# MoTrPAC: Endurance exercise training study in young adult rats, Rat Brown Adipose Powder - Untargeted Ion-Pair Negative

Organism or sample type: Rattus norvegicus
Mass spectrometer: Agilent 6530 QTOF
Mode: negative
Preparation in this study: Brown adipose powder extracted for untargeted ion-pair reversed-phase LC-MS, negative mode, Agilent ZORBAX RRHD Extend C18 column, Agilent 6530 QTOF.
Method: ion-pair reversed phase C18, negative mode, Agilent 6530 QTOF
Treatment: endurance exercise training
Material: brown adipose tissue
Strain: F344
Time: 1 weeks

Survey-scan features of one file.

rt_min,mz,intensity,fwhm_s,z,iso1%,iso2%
0.33,59.015,2.0e4,9,-,-,-
0.33,310.204,1.5e4,6,1,21,-
0.97,116.929,1.2e4,23,-,-,-
1.01,143.991,1.4e4,3,-,-,-
1.06,403.012,1.9e5,8,-,-,-
1.06,305.032,1.6e5,8,-,-,-
1.06,387.037,1.2e5,11,-,-,-
1.06,223.026,8.1e4,8,-,-,-
1.06,829.012,7.6e4,10,-,-,-
1.06,584.996,3.7e4,11,1,19,-
1.06,502.991,3.2e4,11,-,-,-
1.06,667.001,3.1e4,10,-,-,-
1.06,405.012,1.9e4,11,-,-,-
1.06,487.017,1.6e4,10,-,-,-
1.06,651.027,1.3e4,9,-,-,-
1.07,838.967,1.2e4,5,-,-,-
1.11,141.021,3.8e5,8,1,5,1
1.11,598.971,2.4e5,8,1,16,24
1.11,680.977,2.1e5,8,1,19,25
1.11,418.986,2.0e5,8,1,11,16
1.11,696.951,1.9e5,7,1,17,32
1.11,500.991,1.8e5,8,1,14,-
1.11,778.956,1.7e5,8,1,22,35
1.11,614.946,1.6e5,7,1,16,33
1.11,321.006,1.5e5,8,1,9,8
1.11,516.966,1.5e5,8,1,14,26
1.11,762.982,1.5e5,8,1,22,28
1.11,794.931,1.3e5,7,1,18,40
1.11,860.962,1.3e5,10,1,20,35
1.11,876.936,1.2e5,7,1,21,38
1.11,434.961,1.1e5,7,1,10,23
1.11,712.926,1.0e5,7,1,18,37
1.11,958.942,9.7e4,7,1,28,43
1.11,336.981,8.1e4,8,1,10,18
1.11,942.967,8.0e4,8,1,27,36
1.11,974.916,7.5e4,6,1,28,51
1.11,1040.947,7.0e4,7,1,32,45
1.11,892.911,6.9e4,7,1,25,51
1.11,1056.922,6.8e4,7,1,31,53
1.11,532.941,6.8e4,7,1,12,31
1.11,59.016,6.7e4,13,-,-,-
1.11,156.995,6.7e4,8,1,4,7
1.11,810.906,5.8e4,6,1,20,48
1.11,630.920,5.4e4,6,1,16,38
1.11,1138.927,5.2e4,7,1,36,54
1.11,1024.972,5.1e4,8,1,32,37
1.11,239.001,4.8e4,8,1,8,8
1.11,1072.897,4.4e4,6,1,32,59
1.11,1122.952,4.3e4,8,1,40,46
1.11,990.891,4.0e4,6,1,26,59
1.11,1154.902,3.8e4,6,1,45,62
1.11,728.901,3.0e4,6,1,20,46
1.11,908.885,2.9e4,6,1,21,55
1.11,352.955,2.3e4,7,-,-,-
1.11,1170.878,2.3e4,6,1,33,61
1.11,450.935,2.0e4,7,-,-,-
1.11,1088.872,2.0e4,5,1,31,70
1.11,826.880,1.4e4,6,1,23,48
1.11,1006.867,1.4e4,5,-,-,-
1.11,548.915,1.1e4,6,-,-,-
1.21,220.119,1.2e5,3,-,-,-
1.21,146.083,4.8e4,3,-,-,-
1.22,179.056,5.2e4,5,1,9,-
1.22,104.036,2.2e4,3,-,-,-
1.22,239.078,2.1e4,4,-,-,-
1.22,477.222,2.0e4,3,-,-,-
1.22,131.047,1.5e4,3,-,-,-
1.24,145.062,9.4e4,4,1,7,-
1.24,316.117,4.9e4,4,1,13,-
1.24,285.113,4.4e4,4,1,12,-
1.24,542.216,2.7e4,3,-,-,-
1.24,214.049,2.6e4,4,-,-,-
1.24,402.165,2.1e4,4,-,-,-
1.24,500.169,1.9e4,3,-,-,-
1.24,306.167,1.4e4,3,-,-,-
1.24,325.126,1.2e4,4,-,-,-
1.26,381.111,1.5e5,5,1,14,7
1.26,410.128,1.1e5,4,1,14,-
1.26,660.157,5.7e4,3,1,22,22
1.26,785.172,3.8e4,3,1,26,27
1.26,910.187,3.1e4,3,1,31,31
1.26,1167.288,1.7e4,3,-,-,-
1.26,535.143,1.3e4,3,-,-,-
1.27,874.096,1.4e5,4,1,26,37
1.27,749.081,1.4e5,5,1,22,31
1.27,624.067,1.1e5,5,1,19,27
1.27,999.111,9.5e4,4,-,-,-
1.27,1124.125,7.6e4,4,-,-,-
1.27,631.139,7.5e4,5,-,-,-
1.27,756.153,6.7e4,5,-,-,-
1.27,881.167,5.9e4,5,-,-,-
1.27,1131.196,5.6e4,4,-,-,-
1.27,1006.183,5.3e4,4,-,-,-
1.27,1001.109,4.3e4,3,-,-,-
1.27,1126.123,3.6e4,3,-,-,-
1.27,506.123,3.3e4,6,-,-,-
1.27,1133.195,2.4e4,4,1,36,18
1.27,839.122,2.3e4,4,-,-,-
1.27,1035.201,2.3e4,4,1,37,41
1.27,1160.216,2.0e4,4,-,-,-
